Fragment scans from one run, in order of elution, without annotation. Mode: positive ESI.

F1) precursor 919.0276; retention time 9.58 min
{"masses": [117.1354, 917.4747, 447.4648, 244.2587, 737.7820, 273.2917, 621.6531, 175.1990, 563.5882, 916.9735, 679.7172, 795.8460, 233.2623, 302.3249, 331.3497, 101.1341, 389.4028, 157.1819, 505.5265, 215.2267, 853.9080, 186.1930, 115.1184, 99.1175, 796.8500, 622.6580, 911.9774, 360.3847, 680.7180, 564.5965, 738.7861, 159.1999, 619.6367, 244.7612, 331.8571, 81.0613],
 "heights": [100, 76, 71, 70, 69, 68, 66, 64, 59, 59, 55, 52, 51, 51, 48, 46, 45, 44, 43, 41, 39, 37, 33, 29, 29, 25, 25, 21, 21, 21, 20, 20, 19, 18, 18, 18]}

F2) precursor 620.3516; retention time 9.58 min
{"masses": [447.4623, 409.4218, 117.1364, 438.4561, 244.2595, 267.2796, 389.4019, 467.4868, 215.2321, 505.5278, 247.9232, 175.1991, 186.1944, 81.0614, 273.2908, 380.3864, 233.2617, 101.1334, 99.1178, 342.3491, 497.0233, 448.4670, 409.9213, 248.2572, 563.5872, 286.9692, 351.3614, 302.3256, 313.3181, 380.8938, 467.9922, 438.9562, 496.5160, 506.5330, 554.5822, 325.3447],
 "heights": [100, 89, 89, 81, 77, 76, 67, 65, 62, 62, 60, 59, 54, 54, 50, 47, 45, 42, 42, 37, 37, 35, 35, 35, 35, 34, 32, 31, 29, 29, 29, 28, 27, 24, 24, 24]}

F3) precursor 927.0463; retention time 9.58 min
{"masses": [679.7156, 621.6545, 737.7816, 795.8478, 505.5275, 853.9135, 563.5910, 447.4612, 389.4026, 911.9797, 622.6545, 680.7271, 927.0443, 117.1350, 738.7858, 99.1181, 912.9768, 796.8487, 175.1999, 922.3552, 101.1343, 87.0769, 506.5318, 273.2901, 331.3372, 233.2609, 564.5931, 797.8525, 923.3692, 157.1632, 921.0106, 81.0615, 360.3853, 244.2588, 302.3257, 313.3156],
 "heights": [100, 99, 99, 96, 77, 70, 68, 62, 50, 47, 42, 39, 38, 36, 34, 32, 32, 31, 30, 30, 27, 26, 25, 25, 25, 24, 24, 24, 23, 22, 19, 19, 18, 18, 18, 16]}

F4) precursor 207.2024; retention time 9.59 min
{"masses": [207.2030, 165.1766, 148.1435, 166.1602, 166.1802, 124.1334, 83.0918, 84.0752],
 "heights": [100, 56, 19, 10, 7, 6, 4, 2]}

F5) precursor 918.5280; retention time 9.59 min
{"masses": [117.1353, 175.1987, 215.2277, 273.2905, 679.7188, 244.2587, 447.4643, 737.7856, 302.3232, 916.9648, 563.5911, 621.6545, 795.8485, 505.5293, 87.0772, 99.1182, 331.3532, 186.1949, 101.1347, 233.2635, 853.9127, 389.4028, 157.1818, 680.7254, 911.9715, 302.8237, 360.3885, 81.0619, 738.7838, 159.1991, 418.4559, 796.8508, 115.1186, 291.3253, 622.6581, 854.9150],
 "heights": [100, 80, 76, 73, 72, 70, 69, 65, 64, 64, 62, 60, 56, 55, 51, 51, 48, 45, 45, 43, 43, 43, 36, 34, 29, 29, 29, 28, 27, 27, 27, 25, 24, 21, 20, 20]}

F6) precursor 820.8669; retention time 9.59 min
{"masses": [820.8664, 157.1802, 99.1180, 818.8862, 818.3863, 117.1352, 798.3617, 818.9386, 337.2296, 800.3375, 816.8943, 819.0093, 81.0625, 817.9296, 81.0991, 351.8775, 353.3662, 338.2307, 534.6490, 798.8538, 819.1844, 817.8548, 505.5362, 799.8499, 358.8425, 533.6234, 142.9905, 235.2489, 215.2442, 265.2768, 487.5367, 533.2668, 765.1371, 255.2547, 264.2794, 649.6924],
 "heights": [100, 28, 25, 20, 14, 12, 10, 9, 8, 8, 8, 8, 7, 6, 6, 5, 5, 5, 5, 5, 5, 5, 5, 5, 5, 5, 4, 4, 4, 4, 4, 4, 4, 4, 4, 4]}

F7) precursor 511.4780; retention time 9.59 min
{"masses": [142.9931, 508.7732, 511.4753, 144.9968, 509.7761, 161.0125, 509.6906, 95.1206, 166.1654, 499.6969, 508.8381],
 "heights": [100, 37, 21, 10, 8, 6, 6, 5, 4, 4, 4]}

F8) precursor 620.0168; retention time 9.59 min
{"masses": [247.9250, 117.1363, 267.2770, 409.4247, 389.4020, 505.5262, 447.4619, 99.1168, 438.4572, 380.3921, 175.2006, 215.2305, 248.2593, 233.2645, 331.3305, 496.5254, 81.0619, 467.4867, 244.2577, 429.4450, 101.1334, 409.9220, 157.1798, 371.3763, 302.3214, 331.3530, 563.5898, 186.1940, 286.9664, 273.2867, 87.0777, 313.3158, 380.8938, 525.5486, 448.4698, 166.1948],
 "heights": [100, 87, 75, 67, 63, 59, 57, 56, 55, 51, 46, 46, 43, 43, 37, 36, 35, 34, 34, 33, 31, 31, 30, 30, 30, 29, 28, 28, 27, 26, 25, 24, 24, 23, 23, 23]}

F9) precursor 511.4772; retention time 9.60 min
{"masses": [142.9926, 511.4764, 508.7747, 161.0169, 144.9906, 509.7828, 142.9613, 163.0081],
 "heights": [100, 25, 19, 7, 6, 6, 5, 5]}

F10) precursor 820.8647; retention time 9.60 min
{"masses": [820.8616, 818.3854, 818.8792, 157.1823, 533.6414, 797.8566, 819.1880, 337.2342, 798.3523, 99.1185, 87.0764, 319.8661, 818.0076, 142.9929, 273.3084, 816.9371, 427.9037, 158.1866, 764.8135, 798.8566, 816.8875, 632.0421, 768.8306, 215.2471, 255.2178, 115.1197, 371.3765, 531.5896, 657.6138, 705.7661, 799.8399, 479.1847, 736.1749, 81.0520, 195.1746, 353.3142],
 "heights": [100, 30, 29, 14, 11, 10, 9, 9, 8, 8, 7, 5, 5, 5, 5, 5, 4, 4, 4, 4, 4, 4, 4, 3, 3, 3, 3, 3, 3, 3, 3, 3, 3, 3, 3, 3]}

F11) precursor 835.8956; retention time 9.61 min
{"masses": [835.8972, 337.2294, 87.0756, 783.8371, 833.8957, 175.2002, 784.1755, 833.4062, 756.8300, 783.1461, 783.4837, 757.3091, 832.8890, 206.2175, 832.9734, 341.3247, 525.5569, 833.9771, 157.1838, 293.3104, 834.0229, 758.3284, 287.3002, 302.3337, 325.3494, 235.2902, 832.7386, 215.2279, 258.2639, 371.3807, 172.1347, 258.7631, 778.8252, 229.7336, 777.8322, 390.4266],
 "heights": [100, 19, 16, 14, 14, 9, 9, 8, 7, 7, 6, 6, 5, 5, 5, 5, 5, 5, 4, 4, 4, 4, 4, 4, 4, 4, 4, 4, 4, 4, 4, 4, 4, 3, 3, 3]}

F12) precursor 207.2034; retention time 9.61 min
{"masses": [207.2036, 165.1767, 148.1426, 166.1607, 124.1320, 83.0900, 167.1620],
 "heights": [100, 75, 27, 16, 15, 7, 3]}

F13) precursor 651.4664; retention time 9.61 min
{"masses": [337.2331, 338.2366, 648.3541, 648.6940, 649.0187],
 "heights": [100, 23, 13, 13, 7]}

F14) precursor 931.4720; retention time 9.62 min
{"masses": [929.5242, 931.4796, 928.9968, 928.4943, 679.7195, 737.7812, 563.5904, 447.4609, 621.6523, 795.8479, 853.9072, 505.5271, 927.5396, 87.0772, 99.1192, 738.7853, 117.1351, 389.3988, 680.7227, 175.1976, 233.2637, 506.5284, 911.9797, 854.9162, 921.5097, 622.6628, 907.9625, 796.8605, 908.4620],
 "heights": [100, 73, 21, 19, 15, 14, 13, 12, 11, 11, 10, 9, 8, 7, 7, 7, 7, 7, 7, 6, 6, 6, 6, 6, 5, 5, 5, 5, 4]}

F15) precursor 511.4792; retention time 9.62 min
{"masses": [142.9930, 508.7782, 161.0124, 509.7829, 89.0960, 239.2549, 238.2673, 346.0572, 199.2022],
 "heights": [100, 22, 18, 8, 6, 6, 5, 5, 4]}

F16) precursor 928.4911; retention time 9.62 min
{"masses": [621.6548, 928.4930, 679.7217, 447.4632, 505.5236, 563.5925, 737.7811, 907.9670, 389.3991, 853.9091, 795.8398, 87.0778, 506.5258, 911.9734, 738.7869, 680.7275, 331.3389, 854.9202, 908.4697, 157.1846, 622.6606, 99.1183, 115.1186, 912.9850, 564.5939, 926.9758, 117.1338, 908.9639, 387.3860, 337.2309, 175.1981, 448.4712],
 "heights": [100, 98, 87, 83, 76, 76, 71, 65, 65, 61, 59, 54, 54, 50, 48, 45, 41, 39, 35, 34, 34, 33, 30, 29, 27, 27, 26, 24, 23, 22, 21, 21]}

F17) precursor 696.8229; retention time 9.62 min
{"masses": [414.4604, 693.0725, 696.8163, 415.4629, 693.7335, 321.3839, 693.3948, 339.3948, 694.7264, 147.1754, 340.4016, 161.1919, 177.1845, 239.2709, 207.2068, 337.2400, 190.9753, 198.1907, 173.1949, 224.7636, 258.2718, 215.2564, 510.1141, 229.2845, 576.6051, 125.1474, 76.0684, 257.2849, 365.2646, 617.6525, 693.9435, 135.1698, 238.2341, 119.1348],
 "heights": [100, 32, 26, 23, 19, 16, 16, 15, 13, 12, 11, 10, 10, 9, 9, 9, 8, 8, 8, 8, 8, 8, 7, 7, 7, 6, 6, 6, 6, 6, 6, 6, 6, 6]}

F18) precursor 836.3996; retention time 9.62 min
{"masses": [836.3949, 833.9514, 833.4427, 783.4953, 175.1983, 784.1678, 834.4261, 200.1991, 87.0779, 833.3984, 293.3083, 117.1364, 81.0626, 337.2383, 81.1009, 235.2428, 157.1835, 832.9608, 832.8726, 172.1332, 262.2978, 784.4797, 813.4271, 833.0292, 215.2249, 585.6250, 783.1484, 737.7913, 756.8441, 757.8141, 834.5582, 489.5202, 740.8152, 781.8535, 784.8067, 834.2531],
 "heights": [100, 16, 12, 11, 11, 11, 10, 9, 8, 8, 7, 7, 6, 6, 5, 5, 5, 5, 5, 4, 4, 4, 4, 4, 3, 3, 3, 3, 3, 3, 3, 3, 3, 3, 3, 3]}

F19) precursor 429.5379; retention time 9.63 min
{"masses": [165.1545, 427.4643, 177.1595, 163.1760, 205.2077, 166.1575, 91.0095, 123.1655, 175.1763, 219.2196, 133.1525, 426.9926, 178.1588, 191.1833, 188.1875, 322.8106, 179.1611, 247.2626, 375.9464, 365.2566, 167.1318, 377.8943, 373.4623, 167.1621, 285.3328, 244.2827, 427.3809, 189.2024, 168.0545, 137.1833, 149.1035, 201.2097, 220.2296, 318.3735, 361.1552],
 "heights": [100, 72, 18, 17, 11, 10, 10, 10, 9, 8, 7, 7, 7, 7, 6, 6, 6, 5, 5, 5, 5, 5, 5, 5, 5, 5, 5, 4, 4, 4, 4, 4, 4, 4, 4]}

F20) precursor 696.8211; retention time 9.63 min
{"masses": [414.4561, 415.4597, 321.3767, 339.3964, 696.8281, 161.1977, 175.2146, 158.1370, 76.0663, 159.1762, 365.2799, 117.1366, 292.3047, 177.1910, 693.6334, 389.4025, 693.3854, 133.1485, 643.0318, 695.2302, 157.1831, 215.2612, 186.2096, 87.0767, 225.2476, 250.2401, 693.0475, 147.1752, 309.3866, 415.4155, 693.8423, 313.3153, 379.3865, 460.1465, 135.1690, 416.4718],
 "heights": [100, 26, 15, 14, 14, 11, 11, 10, 10, 10, 9, 9, 8, 7, 7, 7, 7, 7, 7, 7, 6, 6, 6, 6, 6, 6, 6, 6, 5, 5, 5, 5, 5, 5, 5, 5]}

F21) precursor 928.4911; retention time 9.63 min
{"masses": [928.4935, 908.4692, 679.7189, 737.7857, 621.6552, 87.0765, 505.5305, 117.1361, 563.5833, 907.9688, 795.8455, 447.4648, 853.9114, 796.8500, 738.7924, 908.9674, 331.3343, 99.1207, 101.1366, 203.2050, 186.1961, 389.4028, 926.0207, 911.9764, 926.5177, 921.4998, 115.1219, 924.4866, 233.2637, 909.4636, 244.2590, 313.3197, 564.5908, 175.1946, 206.2151, 923.9789],
 "heights": [100, 83, 73, 70, 67, 66, 66, 63, 62, 61, 58, 52, 39, 34, 33, 30, 29, 25, 24, 23, 22, 22, 21, 21, 20, 20, 19, 19, 18, 18, 18, 18, 17, 17, 16, 15]}

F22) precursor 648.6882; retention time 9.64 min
{"masses": [337.2321, 648.6885, 338.2353, 117.1361],
 "heights": [100, 32, 12, 6]}

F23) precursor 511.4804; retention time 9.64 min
{"masses": [142.9930, 511.4749, 508.7759, 509.6946, 509.7779, 124.9564, 142.9611, 161.0123, 211.1681, 99.1169, 157.1342],
 "heights": [100, 26, 21, 13, 9, 6, 5, 5, 5, 4, 4]}

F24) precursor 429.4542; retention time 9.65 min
{"masses": [429.4554, 165.1221, 427.3841, 205.1649, 163.1429, 166.1250, 149.1259, 177.1262, 190.9364, 219.1753, 191.1472, 164.1153, 247.2137, 189.1636, 90.9914, 135.1079, 303.2883, 137.1220, 215.1832, 365.3434, 173.1633, 179.2199, 331.3294, 192.1462, 151.1825, 175.1454, 386.0938, 135.1440],
 "heights": [100, 36, 28, 9, 7, 6, 5, 4, 4, 4, 3, 3, 3, 3, 3, 2, 2, 2, 2, 2, 2, 2, 2, 2, 2, 2, 2, 2]}

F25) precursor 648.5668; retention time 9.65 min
{"masses": [337.1682, 648.5687, 338.1725, 563.4855, 361.3022],
 "heights": [100, 73, 15, 5, 4]}

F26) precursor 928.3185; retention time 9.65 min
{"masses": [928.3224, 87.0612, 907.7974, 908.2953, 563.4866, 679.5945, 925.8332, 117.1135, 737.6463, 853.7540, 926.3361, 908.7966, 795.7026, 505.4318, 447.3829, 157.1545, 621.5357, 389.3275, 417.3352, 911.7967, 337.1660, 360.3177, 175.1651, 564.4967, 879.7666, 203.1672, 81.0469, 145.1152, 925.2945, 738.6423, 302.7672, 878.7650],
 "heights": [100, 45, 34, 33, 32, 29, 27, 26, 25, 21, 20, 20, 19, 15, 14, 13, 13, 13, 12, 12, 11, 11, 11, 11, 10, 10, 10, 9, 9, 9, 9, 8]}

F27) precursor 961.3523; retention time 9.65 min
{"masses": [961.3510, 959.8448, 958.8673, 958.3731, 959.3647, 99.0996, 737.6614, 932.8239, 81.0469, 157.1332, 795.6837, 561.4728, 958.1749, 505.4265, 186.1582, 957.8474, 337.1650, 853.7483, 389.3315, 563.4877, 959.7369, 175.1653, 958.2899, 117.1133, 233.2247, 101.0909, 621.5338, 959.2986, 87.0648, 792.2150, 796.6862, 679.5891, 957.1591, 956.8934, 448.3862, 911.8043],
 "heights": [100, 25, 16, 14, 9, 3, 3, 3, 3, 3, 3, 3, 3, 2, 2, 2, 2, 2, 2, 2, 2, 2, 2, 2, 2, 2, 2, 2, 2, 2, 2, 2, 2, 2, 1, 1]}

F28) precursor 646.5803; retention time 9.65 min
{"masses": [337.1708, 646.5782, 117.1116, 233.2219, 621.5379, 255.0079, 361.3036, 447.3821, 247.8823, 561.4643, 175.1640, 286.9146, 643.5608, 115.1004, 445.3512, 157.1320, 505.4344, 186.1592, 228.8638, 81.0472, 331.2714, 211.1428, 157.1490, 248.2123, 256.9999, 215.1861],
 "heights": [100, 14, 13, 10, 9, 9, 9, 8, 8, 7, 7, 7, 7, 7, 7, 6, 6, 5, 5, 5, 5, 5, 5, 5, 5, 5]}

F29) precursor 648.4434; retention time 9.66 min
{"masses": [337.1044, 648.4440, 338.1073, 117.0901, 175.1349, 645.5131, 447.2915, 646.4460, 186.1236, 646.7905, 247.8307, 267.1777],
 "heights": [100, 94, 12, 9, 6, 5, 5, 5, 5, 5, 4, 4]}

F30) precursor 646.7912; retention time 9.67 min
{"masses": [337.1053, 117.0910, 267.1771, 233.1743, 447.2891, 621.4167, 389.2583, 505.3366, 175.1344, 361.2340, 247.8291, 331.2148, 646.7974, 215.1505, 438.2879, 99.0813, 338.1053, 305.8747, 157.1242, 445.2742, 273.1906, 503.3231],
 "heights": [100, 14, 12, 12, 11, 11, 10, 10, 10, 9, 8, 8, 8, 7, 7, 7, 7, 7, 6, 6, 6, 5]}

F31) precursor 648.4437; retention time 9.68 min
{"masses": [648.4444, 337.1046, 117.0910, 447.2942, 244.1661, 646.7889, 81.0314, 338.1089, 186.1247, 305.8728, 325.2206, 389.2539, 646.4495, 645.5071, 175.1331, 267.1771, 247.8270, 331.2179, 496.3257, 505.3322, 467.3079, 525.3489, 99.0816, 621.4178, 233.1737, 563.3772, 286.8606, 448.2930, 409.2675],
 "heights": [100, 48, 6, 5, 4, 4, 4, 4, 3, 3, 3, 3, 3, 3, 3, 3, 3, 3, 3, 3, 3, 2, 2, 2, 2, 2, 2, 2, 2]}

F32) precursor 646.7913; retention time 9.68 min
{"masses": [337.1049, 305.8723, 175.1323, 447.2941, 186.1266, 117.0904, 286.8593, 621.4193, 563.3743, 233.1707, 622.4241, 81.0312, 409.2660, 247.8337, 215.1460, 325.2171, 380.2389, 505.3330, 371.2491, 273.1878, 476.3375, 363.9124, 389.2443, 338.1074, 351.7208, 390.2604, 361.2296, 302.2092, 467.3187],
 "heights": [100, 14, 14, 14, 13, 13, 12, 11, 11, 10, 10, 9, 9, 9, 9, 8, 8, 8, 8, 8, 8, 8, 7, 7, 7, 7, 6, 6, 6]}

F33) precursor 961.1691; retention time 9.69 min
{"masses": [961.1685, 958.1878, 958.6902, 959.6650, 959.1898, 679.4680, 563.3783, 389.2519, 957.6772, 621.4228, 957.1791, 795.5480, 447.2942, 505.3405, 853.5808, 175.1303, 911.6370, 117.0894, 950.1939, 371.2362, 737.5097, 680.4631, 564.3844, 949.6888, 99.0790, 738.5068, 854.5839, 115.0770, 157.1214, 337.0992, 273.1822, 448.3069, 186.1242, 429.2860, 959.5584, 233.1740],
 "heights": [100, 16, 16, 14, 6, 3, 2, 2, 2, 2, 2, 2, 2, 2, 2, 1, 1, 1, 1, 1, 1, 1, 1, 1, 1, 1, 1, 1, 1, 1, 1, 1, 1, 1, 1, 1]}

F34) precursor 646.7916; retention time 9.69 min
{"masses": [337.1055, 447.2943, 117.0926, 81.0315, 175.1312, 409.2720, 505.3304, 646.7883, 286.8645, 380.2468, 563.3733, 305.8727, 186.1261, 157.1219, 331.2082, 233.1720, 215.1460, 267.1797, 621.4234, 338.1104, 389.2538, 622.4280, 247.8338, 467.3112, 248.1671, 325.2193, 99.0781, 371.2397, 244.1667, 619.4033],
 "heights": [100, 23, 20, 17, 16, 15, 15, 15, 14, 14, 14, 14, 13, 13, 12, 12, 11, 11, 11, 11, 10, 10, 10, 10, 10, 10, 9, 9, 9, 9]}

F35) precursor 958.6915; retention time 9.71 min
{"masses": [958.6929, 853.5865, 679.4680, 737.5027, 505.3351, 117.0902, 621.4187, 447.2988, 563.3723, 389.2526, 795.5409, 911.6277, 957.1823, 955.7117, 233.1750, 622.4224, 796.5487, 680.4627, 738.5040, 956.2123, 87.0441, 955.6536, 956.7261, 186.1297, 157.1232, 854.5917, 99.0802, 735.4984, 564.3788, 387.2313, 331.2066, 360.2542, 175.1348],
 "heights": [100, 26, 23, 22, 20, 20, 18, 17, 17, 15, 14, 14, 12, 11, 10, 9, 9, 8, 8, 7, 7, 7, 7, 7, 6, 6, 5, 5, 5, 5, 5, 5, 5]}

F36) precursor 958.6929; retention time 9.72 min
{"masses": [958.6927, 737.5029, 563.3792, 795.5470, 117.0901, 853.5859, 679.4654, 621.4188, 505.3357, 447.2932, 796.5452, 175.1350, 957.1655, 738.5101, 99.0814, 87.0437, 331.2106, 911.6290, 506.3320, 244.1657, 912.6313, 101.0956, 389.2538, 955.7131, 564.3835, 956.2191, 854.5969, 956.7254, 680.4637, 157.1200, 371.2412, 360.2499, 950.1823, 622.4215, 313.2024, 949.6772],
 "heights": [100, 18, 18, 15, 14, 14, 13, 11, 10, 10, 10, 10, 9, 7, 7, 7, 7, 6, 6, 6, 6, 6, 6, 6, 5, 5, 5, 5, 5, 5, 5, 4, 4, 4, 4, 4]}

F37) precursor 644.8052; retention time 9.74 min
{"masses": [447.2910, 117.0907, 621.4188, 563.3791, 438.2912, 505.3343, 389.2490, 186.1245, 215.1459, 247.8312, 496.3301, 81.0314, 409.2675, 380.2463, 157.1039, 248.1661, 467.3116, 305.8722, 99.0806, 467.8113, 175.1318, 302.2096, 409.7706, 233.1752, 267.1774, 273.1877, 244.1664, 325.2188, 448.2970, 286.8634],
 "heights": [100, 79, 77, 66, 61, 59, 57, 56, 53, 53, 49, 49, 47, 46, 45, 44, 44, 43, 42, 41, 41, 40, 39, 38, 36, 35, 33, 32, 32, 31]}

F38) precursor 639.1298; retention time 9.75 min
{"masses": [117.0919, 247.8293, 267.1781, 175.1343, 438.2873, 447.2899, 233.1752, 380.2481, 467.3097, 99.0818, 409.2703, 389.2524, 305.8731, 325.2071, 215.1446, 525.3529, 351.2239, 505.3347, 337.1071, 563.3721, 248.1646, 244.1637, 467.8112, 286.8632, 273.1879, 371.2458, 186.1250, 438.7879, 302.2090, 157.1025, 621.4234, 496.8278, 331.2110, 429.2832, 496.3324, 101.0959],
 "heights": [100, 76, 74, 69, 67, 59, 58, 56, 55, 52, 52, 52, 49, 43, 43, 41, 40, 40, 40, 40, 38, 36, 36, 35, 35, 33, 33, 33, 32, 31, 31, 30, 30, 28, 26, 25]}

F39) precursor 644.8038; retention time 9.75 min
{"masses": [447.2944, 117.0914, 505.3326, 621.4177, 389.2515, 247.8286, 267.1773, 409.2676, 186.1240, 248.1670, 467.3094, 380.2470, 325.2176, 438.7939, 175.1331, 99.0803, 563.3780, 305.8719, 331.2110, 438.2858, 525.3512, 215.1478, 496.3317, 467.8122, 81.0313, 448.2943, 286.8602, 496.8328, 622.4220, 244.1686],
 "heights": [100, 97, 77, 71, 69, 68, 68, 66, 66, 53, 50, 50, 49, 48, 45, 43, 43, 42, 40, 39, 39, 37, 37, 37, 37, 34, 33, 29, 27, 26]}

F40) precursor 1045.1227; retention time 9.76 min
{"masses": [961.1673, 960.6632, 961.6723, 962.1707, 962.6766, 960.1337],
 "heights": [100, 88, 51, 24, 8, 5]}

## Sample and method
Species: Homo sapiens
MS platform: maXis
Material: feces
Data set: Danone fermentation study
Accession: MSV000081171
